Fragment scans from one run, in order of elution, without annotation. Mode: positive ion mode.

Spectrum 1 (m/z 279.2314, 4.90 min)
79.0554 49
85.0645 39
85.0993 42
95.0861 44
110.1053 40
123.1152 47
124.1210 76
127.0643 42
136.0757 53
147.0884 39
149.0326 86
165.0231 60
186.0826 42
187.1445 45
192.0750 53
199.0731 40
207.0566 46
217.0092 40
229.1233 40
243.2113 47
247.1286 42
261.1436 40
261.1863 73
261.2225 55
263.1329 42
268.1360 81
277.2285 42
279.2283 100

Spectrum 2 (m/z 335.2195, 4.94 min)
145.0988 10
149.0603 11
150.0665 10
155.1060 10
180.1399 11
181.1714 12
183.0683 12
187.1366 10
189.1546 10
205.1131 13
217.1089 10
220.2165 14
224.1253 11
241.1219 13
243.1142 10
260.2290 12
279.0539 10
279.2292 31
280.2369 14
286.0889 11
286.1528 10
297.2468 13
310.1060 10
313.1735 11
313.2509 10
333.1662 15
333.2074 22
335.2203 100

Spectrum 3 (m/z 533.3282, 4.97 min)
107.0882 51
119.0897 38
184.0711 55
193.1248 32
217.1500 41
219.1351 41
222.1237 35
227.1260 86
245.1379 49
247.1141 33
261.1124 36
278.2143 43
295.2270 32
323.1241 34
345.2187 33
355.2113 39
359.2460 55
373.2192 41
387.2355 39
393.2235 35
407.2023 40
419.7181 32
469.2956 37
477.3235 41
515.3252 83
517.2844 35
517.3541 56
531.2853 100

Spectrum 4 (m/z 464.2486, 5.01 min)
105.0681 28
107.0474 15
119.0844 26
120.0888 15
123.0842 44
125.0930 19
131.1212 16
147.1168 100
148.1181 19
163.0740 17
167.0674 15
207.1395 18
225.1461 22
251.1775 20
261.1106 21
298.1475 16
310.2490 15
320.6586 15
387.2025 60
388.2070 33
427.3316 17
433.4774 15
447.3127 16
455.1974 18
455.2451 17
461.2864 27
462.2638 25
464.2416 25

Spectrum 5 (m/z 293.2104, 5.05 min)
98.9773 40
99.0465 37
99.0796 58
109.1071 45
121.1021 85
123.1151 34
125.0949 33
127.1149 40
140.9896 37
150.8666 41
151.1116 55
165.0562 45
167.0392 44
167.1445 37
177.1237 38
192.1135 35
199.1291 34
200.1235 42
212.1743 34
221.1896 43
233.0764 34
245.1081 40
253.0749 34
262.1436 44
275.2019 100
275.2372 42
277.2094 41
293.2072 79

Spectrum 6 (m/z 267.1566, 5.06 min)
95.0880 14
99.0822 18
101.0591 15
107.0865 15
112.0519 13
119.0829 17
133.1002 14
139.0370 15
156.1179 15
163.0764 23
163.1486 14
169.0676 16
171.0640 13
172.1083 18
186.1127 12
189.1634 16
190.1290 22
208.1106 22
216.1078 14
221.1613 12
235.1298 14
239.1251 15
241.1122 16
248.1288 14
249.1461 14
251.1407 14
251.1650 16
267.1552 100

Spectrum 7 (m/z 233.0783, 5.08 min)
105.0349 6
143.0509 12
147.0328 6
152.0631 8
155.0977 6
158.9653 6
160.0802 6
161.0930 7
172.0996 10
172.1814 10
174.0203 10
179.0898 6
185.0424 8
187.0982 9
198.0980 7
201.0978 9
206.1477 8
209.0639 6
209.9503 7
213.0760 8
214.1209 9
215.0220 6
218.0676 6
218.0940 10
222.1173 8
227.0064 7
230.1083 11
233.0781 100

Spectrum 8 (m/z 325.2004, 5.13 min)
83.0903 48
96.0503 43
97.0290 41
109.0648 47
134.1070 52
137.0959 43
151.0745 100
156.1133 43
164.1077 43
180.0813 45
183.1007 41
183.1195 47
199.0986 47
233.1225 43
233.1515 57
256.1241 43
269.1433 49
273.1768 57
281.2403 43
289.1846 51
289.2250 42
291.1945 59
305.2100 47
307.1861 56
307.2412 46
308.2234 44
323.1265 50
325.2016 71

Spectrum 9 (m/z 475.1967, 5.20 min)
98.0716 7
99.0810 7
105.0337 13
117.0920 46
125.0976 8
127.0784 7
135.0895 7
143.0815 7
149.0604 100
150.0623 12
157.1034 9
163.0768 15
164.0812 9
173.1301 8
193.0462 8
193.0851 37
203.1614 7
211.0992 9
227.1324 7
237.0778 9
261.1139 7
279.1599 8
317.1687 9
341.0973 7
355.1855 9
429.3318 7
459.3047 7
473.2559 14

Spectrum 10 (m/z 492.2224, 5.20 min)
95.0859 14
105.0337 21
117.0915 79
149.0229 15
149.0605 100
150.0621 17
163.0763 20
178.0882 12
193.0882 30
199.0367 11
245.1239 11
247.1232 12
261.1109 13
262.1233 13
265.1056 24
268.1491 11
293.2295 13
315.1891 15
321.2515 13
339.0804 11
341.1035 60
343.2706 12
411.7036 11
419.3104 14
450.1557 11
475.2043 18
476.3089 13
489.2957 13

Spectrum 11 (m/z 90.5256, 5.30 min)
79.0176 32
79.0323 27
88.0228 100
88.9251 9

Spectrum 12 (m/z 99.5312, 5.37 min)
77.9965 91
79.0147 74
82.0153 52
87.0027 70
95.9177 97
97.0303 100

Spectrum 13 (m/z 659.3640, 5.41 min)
112.1234 22
117.0905 24
175.1361 59
176.1459 22
189.1118 22
223.1586 26
227.1306 100
233.1761 26
289.0858 22
293.1633 26
315.2099 23
318.3016 29
321.1046 27
333.1803 34
335.1855 28
345.1625 48
347.1737 26
351.1843 39
365.1378 31
370.1987 22
371.2115 28
397.2211 33
453.2513 34
458.7336 22
471.2537 59
641.3542 26
657.3672 28
657.4680 39

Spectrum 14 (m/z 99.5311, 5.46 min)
87.0063 100

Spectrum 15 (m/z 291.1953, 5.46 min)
95.0472 36
99.0782 60
111.0798 38
137.0676 43
145.1032 40
151.1157 43
153.0207 40
161.0929 37
168.9925 37
199.1037 60
209.1501 42
211.1387 40
217.1876 38
221.1138 42
229.1622 37
233.1158 46
236.0788 42
236.1093 59
245.0663 47
246.1019 44
256.1616 39
263.1519 40
269.1231 54
270.1515 37
272.2338 37
274.1818 59
282.1673 39
291.1923 100

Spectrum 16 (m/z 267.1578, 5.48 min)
95.0841 34
99.0842 26
101.0598 29
123.1129 14
127.0755 25
155.0516 24
155.0739 21
160.9899 29
163.0877 26
164.1125 34
172.0979 27
175.1131 38
178.9955 22
179.1164 19
184.8127 17
197.0134 25
220.1158 32
223.2002 19
233.1584 15
248.1210 17
249.0426 34
251.1618 17
251.1871 31
254.0722 20
257.0790 32
259.8022 10
263.7039 15
267.1547 100

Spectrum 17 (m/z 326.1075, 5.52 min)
80.0395 5
105.0328 50
106.0349 9
107.0866 7
148.1173 5
149.0603 99
150.0656 18
150.9668 4
151.0756 4
191.1448 5
207.0546 12
209.1285 5
225.0591 10
251.0757 6
251.1052 5
265.0811 5
267.0432 5
270.0999 4
273.1467 5
292.2246 9
294.0662 5
303.0708 10
307.2680 14
310.2498 4
311.0691 5
324.2181 5
324.3327 6
326.1074 100

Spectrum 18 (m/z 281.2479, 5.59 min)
83.0858 90
97.1024 100
105.0676 44
109.0999 47
111.1159 38
121.0985 70
125.1345 46
141.0865 31
141.1285 54
148.1150 33
155.1444 46
161.1322 45
163.1484 35
179.1428 46
179.1945 34
180.1478 35
189.1654 41
193.1982 35
203.1853 47
205.2013 45
219.2202 31
221.1889 70
245.2314 75
253.2048 32
263.0620 35
263.2362 77
268.0482 31
271.0676 32

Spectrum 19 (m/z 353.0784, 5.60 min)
105.0369 45
107.0845 36
123.0820 41
125.0930 26
148.1269 26
149.1280 27
152.0999 34
155.1382 27
158.1116 31
179.1004 32
184.1267 31
192.1493 27
205.0843 26
209.1185 26
210.8414 42
217.1730 44
223.9760 29
233.1523 37
236.1644 27
239.1558 35
282.0805 31
293.1768 28
293.2143 29
296.0913 29
319.2216 28
335.2177 29
349.1893 26
353.0807 100

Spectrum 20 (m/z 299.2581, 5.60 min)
99.0802 48
107.0840 46
111.1194 100
119.0867 41
121.1022 45
133.1025 48
135.1194 42
139.1120 52
155.1444 50
160.1255 42
164.1634 56
165.1635 58
169.1406 44
181.1791 45
183.1406 47
211.1677 47
218.1997 42
243.2068 50
245.0707 50
245.2215 92
253.2536 68
263.2004 54
263.2411 75
265.2202 42
279.2404 62
281.2419 75
282.2041 49
283.0665 52

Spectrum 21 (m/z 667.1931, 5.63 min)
163.1130 6
189.1242 5
224.1338 5
248.1054 5
319.1971 7
324.1321 5
334.0987 5
337.1081 22
337.2045 7
349.1395 5
349.1619 7
349.1967 5
349.6762 5
351.1124 6
351.2114 6
351.2430 6
352.2396 5
353.0794 100
353.1174 14
354.0839 27
355.0819 6
355.2166 21
369.1913 6
371.2025 7
373.2242 27
479.3053 5
664.3959 7
665.3210 6

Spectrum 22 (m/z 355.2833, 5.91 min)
95.0869 100
105.0315 31
107.0834 53
119.0808 32
121.0961 32
137.1120 36
141.0938 34
147.1175 47
151.1443 32
155.1457 32
165.1635 55
171.0042 37
203.7966 34
221.2244 38
227.0633 38
237.2289 35
243.0518 38
245.2320 68
261.2205 34
263.2383 75
313.1797 97
321.2351 59
331.1946 53
331.2546 33
335.2215 38
353.1498 33
353.2597 51
355.2806 67

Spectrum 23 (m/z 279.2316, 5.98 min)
81.0726 43
95.0863 100
102.9688 40
105.0349 34
106.0418 40
109.1020 55
122.1046 37
135.1170 64
147.1184 38
149.0206 71
149.0939 62
149.1303 46
150.0495 40
151.1474 37
153.0938 64
154.0998 35
161.1384 43
165.1624 34
167.0900 36
167.1063 41
175.9401 49
185.1749 43
195.1788 50
205.0842 44
216.1808 37
219.1722 34
219.2243 41
261.2221 65

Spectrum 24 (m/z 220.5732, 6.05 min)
81.0352 9
104.9331 9
105.0105 11
105.0336 100
106.0371 20
106.9056 9
117.0867 8
132.9742 7
135.1195 9
137.0701 10
144.0754 8
148.9922 11
160.9920 73
163.0776 10
164.9772 7
176.0959 12
179.0043 32
180.0082 9
183.1381 9
191.0186 8
197.0117 65
200.0595 10
200.0843 10
209.0646 88
212.9833 10
215.0205 53
218.0667 12
219.0671 8

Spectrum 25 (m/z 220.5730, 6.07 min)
102.0449 8
103.9801 8
105.0337 85
106.0372 19
108.0289 8
132.0884 8
150.0911 6
150.9913 6
160.9921 41
161.9953 12
175.0869 8
177.0893 7
179.0036 29
180.0070 8
191.0135 9
195.0014 8
197.0162 47
197.0529 6
197.1450 8
199.0170 7
205.1015 6
209.0637 100
210.0686 13
212.9920 10
215.0194 23
217.0326 7
217.0736 8
218.0707 9

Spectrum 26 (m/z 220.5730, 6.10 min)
82.9053 8
105.0346 100
106.0391 17
107.0947 11
109.0998 8
116.0348 11
121.1026 11
131.9260 14
136.0894 9
143.0842 12
150.9837 8
160.9889 42
161.1045 8
161.9925 13
163.0798 11
178.9992 54
180.9703 11
195.9740 11
197.0125 32
199.1037 15
200.0586 15
200.1121 8
209.0642 95
210.1375 11
211.1734 11
212.0497 7
215.0215 35
218.0720 36

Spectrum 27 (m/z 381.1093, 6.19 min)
95.0860 26
100.1120 23
111.0845 31
117.0695 23
121.0961 26
133.0869 28
133.1186 28
135.0432 32
145.0983 23
151.0816 25
157.0983 22
163.0953 25
173.1316 25
177.1131 22
181.1230 23
185.0803 25
219.1730 27
221.8152 22
239.1436 22
240.1963 26
266.2180 24
271.1530 37
283.2405 23
310.9919 32
319.2575 22
345.2956 29
379.3655 23
381.1090 100

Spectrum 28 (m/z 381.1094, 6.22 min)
107.0844 18
145.0993 15
149.1279 17
153.1240 15
155.0886 19
159.1151 18
160.1203 17
161.1333 15
169.1011 15
199.1429 15
200.1515 13
233.1916 14
235.1723 20
237.9949 19
256.2029 18
279.1196 15
281.2111 15
282.1472 13
293.1801 14
315.2168 13
347.2784 13
361.2735 18
363.2526 14
365.2637 13
365.3207 15
366.2371 13
379.2181 19
381.1083 100

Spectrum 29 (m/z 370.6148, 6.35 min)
99.0788 8
105.0336 100
106.0325 9
125.0997 8
127.1090 7
134.9900 8
137.0910 7
147.1268 9
163.0747 84
164.0780 22
165.1027 8
171.1212 8
191.1062 8
196.1746 8
197.0137 7
206.9735 9
209.0237 8
235.1968 8
253.0242 10
254.9856 10
280.1371 10
309.0897 24
319.3178 8
353.2581 9
353.2931 8
357.0461 15
368.3517 8
369.1118 11

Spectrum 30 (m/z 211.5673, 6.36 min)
97.0366 20
99.0782 13
101.0271 19
105.0338 100
119.0829 23
139.0604 24
140.9518 19
149.0609 61
150.0666 17
151.1524 28
153.0896 21
160.9877 41
171.0302 16
179.0011 16
180.0062 13
181.0507 21
183.1406 20
185.0532 20
193.1234 13
197.0148 33
198.0923 26
200.0531 20
204.0776 29
209.0653 19
209.8696 3

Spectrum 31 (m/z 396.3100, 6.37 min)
96.0872 10
100.1141 9
101.0792 11
113.0941 8
114.0900 8
126.1306 10
139.1122 8
154.1643 9
157.1034 8
172.1319 8
181.0857 8
221.1881 9
224.1979 15
225.1854 8
254.2405 10
280.2238 11
282.2088 18
299.1649 10
300.3043 9
311.2763 11
333.1393 9
334.2797 10
365.7547 8
377.3144 9
378.3001 12
379.2474 8
380.2828 8
396.3127 100

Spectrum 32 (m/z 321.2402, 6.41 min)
97.0974 20
105.0343 34
107.0821 21
111.1183 24
125.0642 27
125.1320 30
148.1223 20
164.0312 20
175.1133 18
184.0676 26
195.0653 17
196.0105 17
196.0662 17
197.1535 17
217.0620 24
224.0507 20
253.0823 18
254.0862 19
266.0818 40
271.0847 20
280.1057 18
281.1100 18
281.2492 18
282.2498 47
297.0611 35
301.2318 18
319.2206 43
321.2394 100

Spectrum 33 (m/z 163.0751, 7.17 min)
88.0779 18
105.0340 68
137.1260 15
152.0951 8
163.0774 100

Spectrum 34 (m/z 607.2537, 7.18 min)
105.0333 22
128.1176 5
133.0906 6
148.9412 6
163.0752 100
164.0781 24
165.0742 6
177.1185 9
221.1140 8
222.1175 6
232.1063 6
261.1073 6
267.1745 6
365.1340 6
366.1436 5
393.3485 12
395.3617 9
410.3457 5
411.3630 16
427.3544 11
429.3771 10
445.3668 13
504.8170 5
556.9038 5
570.3179 6
589.4492 6
604.4028 11
605.4097 16

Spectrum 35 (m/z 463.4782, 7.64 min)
121.1281 25
127.0604 17
127.1411 17
135.1472 20
143.1033 20
159.1577 17
164.1607 17
173.1718 42
179.1539 17
188.1383 17
189.2042 25
221.2269 17
223.1980 18
228.2307 19
229.2088 23
248.2311 28
261.3141 18
287.2659 29
305.2745 29
331.3479 17
421.4516 18
427.4517 64
427.5023 18
428.4543 22
445.4627 100
446.4663 18
461.3898 25
461.4558 17

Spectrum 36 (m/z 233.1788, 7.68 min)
87.0844 36
109.1075 16
134.1255 14
139.1322 14
152.1705 21
172.1708 100
173.1810 15
191.0816 17
209.1537 18
211.7651 12
217.2160 13
217.2405 6
224.1979 11
233.1786 83

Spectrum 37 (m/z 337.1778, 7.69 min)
83.1009 5
84.1045 4
95.1067 4
98.0908 5
129.1399 7
135.1441 5
139.1406 8
149.1659 8
153.1607 5
155.1508 4
165.1994 4
170.9893 7
177.2077 5
205.1744 4
207.1443 4
209.2329 4
223.1654 5
236.2859 5
241.2078 6
251.2983 4
277.2634 4
301.3609 5
303.3682 5
321.3833 4
325.2810 5
334.2900 4
335.2505 4
337.1780 100

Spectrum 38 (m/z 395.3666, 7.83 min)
83.0865 11
95.0852 11
105.0700 12
124.8864 11
131.0839 11
133.1027 12
134.1033 17
135.1141 18
145.1046 19
147.1165 27
155.0863 11
159.1157 21
161.1323 17
172.0981 17
173.1310 24
185.1373 13
209.0853 17
213.1603 15
213.1806 11
227.1847 11
247.2381 11
256.2097 11
275.2780 12
276.3435 11
354.1895 15
377.2505 11
380.3132 12
395.3687 100

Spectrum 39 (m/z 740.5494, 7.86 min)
127.1070 11
133.0866 18
165.0937 12
177.1115 14
195.1395 12
227.1251 13
241.1712 13
246.0930 12
259.1555 13
283.0936 11
309.2784 100
310.2811 35
319.2259 11
337.1685 11
353.3023 18
365.1423 16
389.3324 11
461.3112 15
691.5204 13
723.4062 14
723.5253 33
737.4716 17
737.5506 13
737.9344 12
738.4653 12
738.5040 14
739.0024 12
740.5497 43

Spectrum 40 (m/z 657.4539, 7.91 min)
120.0811 7
123.1185 7
138.0684 7
177.1107 7
191.0901 7
197.1620 8
203.1815 7
215.1390 8
217.1969 8
227.0577 7
227.1289 12
253.1987 7
261.1329 10
289.1438 8
337.1030 7
407.2744 9
413.1818 7
419.0422 10
423.2897 7
429.7896 7
455.3417 10
471.3349 8
613.3834 8
641.4794 8
643.4801 8
654.5026 7
655.4427 19
657.4529 100

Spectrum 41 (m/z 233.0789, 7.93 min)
87.0472 10
88.0490 12
127.0868 10
130.0830 8
133.0636 12
135.0895 11
152.0314 7
161.0982 6
171.1110 7
172.0993 15
173.0980 12
209.2366 1
215.9736 1
216.0993 9
217.0648 9
217.1674 11
217.1879 3
231.1472 9
233.0810 100

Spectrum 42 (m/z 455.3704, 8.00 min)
95.1074 13
107.0858 21
109.1020 14
117.0889 23
133.0979 14
145.1024 12
147.1197 20
159.1147 12
174.1646 12
178.1279 12
199.1447 12
203.1783 12
210.1319 13
216.1576 13
231.2054 13
322.2307 15
337.0879 12
368.7262 16
378.2859 13
395.3600 14
413.3713 29
414.3835 20
419.3399 15
436.3283 14
437.3356 15
438.3509 14
439.3533 20
455.3678 100

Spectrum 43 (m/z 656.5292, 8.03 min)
97.0975 13
117.0903 15
124.0835 16
127.0398 14
133.0878 21
134.0977 16
175.1299 21
177.1119 21
186.1268 16
196.0719 13
217.0620 13
230.1448 13
239.2423 13
244.1911 14
253.1986 16
255.1575 14
273.1963 13
297.2698 14
319.1478 13
391.0487 13
415.2291 13
622.4323 16
639.5070 17
653.4417 26
653.4726 32
654.4724 17
654.5398 23
656.5285 100

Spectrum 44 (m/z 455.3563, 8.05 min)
95.0921 15
101.0594 15
137.1301 16
148.1201 15
151.1479 14
165.0899 16
165.1308 15
175.1030 15
177.1717 17
187.1468 25
189.1643 26
191.1067 18
199.1521 15
214.1728 16
215.1888 15
217.0799 15
241.1950 15
243.2106 15
253.1989 15
255.2372 16
267.2420 20
275.1719 14
305.2113 14
377.3198 19
437.3460 26
438.3414 17
453.3637 21
455.3625 100

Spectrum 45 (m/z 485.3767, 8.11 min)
83.0467 3
95.0862 4
145.1203 4
152.1050 3
165.0974 5
172.0982 3
173.1561 3
191.0735 4
191.0983 5
197.1312 3
209.1189 4
219.2115 4
231.1866 4
243.1762 3
243.9240 4
254.0948 4
269.1693 3
288.1574 5
313.0961 3
371.1243 4
445.2845 3
447.3241 3
467.3635 3
472.2763 4
478.4316 4
482.3485 3
483.3587 7
485.3816 100

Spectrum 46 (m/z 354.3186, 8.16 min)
81.0710 83
96.0132 46
99.0585 45
102.0490 31
105.0676 30
113.0779 46
117.0653 28
127.0868 31
129.0849 32
131.0849 53
142.1157 34
153.1587 28
179.1804 30
213.1314 29
229.1957 38
251.1338 40
273.2291 30
303.2989 84
308.8921 29
309.2067 32
312.1714 37
313.2883 44
317.1654 28
331.3003 87
336.2018 34
337.2525 27
338.2829 27
354.3175 100

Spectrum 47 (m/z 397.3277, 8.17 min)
91.0584 13
97.1024 14
106.0727 16
109.0959 10
110.1095 15
123.1145 11
124.1233 11
125.1310 11
133.0981 10
145.1002 10
147.1150 19
147.1319 13
158.1093 9
160.1332 15
165.1663 10
177.1291 10
207.2141 10
213.1604 10
215.1418 10
242.2036 11
272.2426 10
275.2689 12
298.3539 12
355.3206 11
367.2010 10
378.3384 19
395.3679 35
397.3289 100

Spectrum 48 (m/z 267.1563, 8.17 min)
101.0592 9
102.0631 7
125.1310 20
126.1316 11
167.0985 9
172.0967 9
173.0985 8
184.0865 13
186.0772 8
186.1135 41
187.1011 11
189.1272 6
190.0744 1
193.2038 11
194.0821 14
206.1594 5
208.0937 8
220.0984 7
229.1234 8
231.1351 7
267.1570 100

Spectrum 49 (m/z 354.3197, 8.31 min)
77.0058 27
78.0035 39
85.0517 30
97.0445 29
99.0627 32
113.0776 32
114.0921 25
117.0717 38
129.0939 25
137.0981 29
149.0917 31
153.1242 23
180.1851 23
203.1841 32
212.1340 30
213.1139 33
230.1447 27
237.1127 24
310.0602 29
313.2964 26
320.2461 25
321.2395 28
325.3218 29
331.3048 82
335.2108 29
337.1684 26
352.2966 36
354.3151 100

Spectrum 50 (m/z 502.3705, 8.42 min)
115.0816 21
115.1144 47
117.0894 34
133.0851 24
151.0913 17
159.1382 20
163.1028 19
173.1547 43
175.1314 28
197.1336 19
232.1242 22
246.1050 19
261.1090 36
262.1173 27
277.2263 19
304.2686 18
313.2759 32
330.2709 18
440.3579 20
459.3167 25
460.3273 20
461.3416 100
467.3702 24
479.3450 74
479.4574 23
480.3524 18
483.3704 29
500.3994 22

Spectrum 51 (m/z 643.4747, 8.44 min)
93.0362 19
107.0845 18
125.0950 29
153.0904 34
155.1133 18
156.1799 17
191.1252 17
227.1315 44
243.1073 18
245.1409 24
255.1791 18
261.1116 22
313.2767 42
338.1176 18
365.1357 22
369.2267 58
370.2298 23
387.2368 67
455.3760 69
456.3625 18
483.3672 34
484.3631 21
542.2307 20
623.5025 20
625.4664 100
626.4697 22
640.4283 22
641.4555 23

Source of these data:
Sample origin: Homo sapiens
Instrument: maXis (Bruker Daltonics maXis series)
Study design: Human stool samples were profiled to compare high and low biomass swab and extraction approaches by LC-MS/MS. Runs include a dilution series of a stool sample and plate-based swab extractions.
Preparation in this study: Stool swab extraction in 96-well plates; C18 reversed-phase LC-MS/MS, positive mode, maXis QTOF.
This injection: material: human stool
Project: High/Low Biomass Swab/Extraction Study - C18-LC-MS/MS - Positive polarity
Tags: HighBiomass, LowBiomass
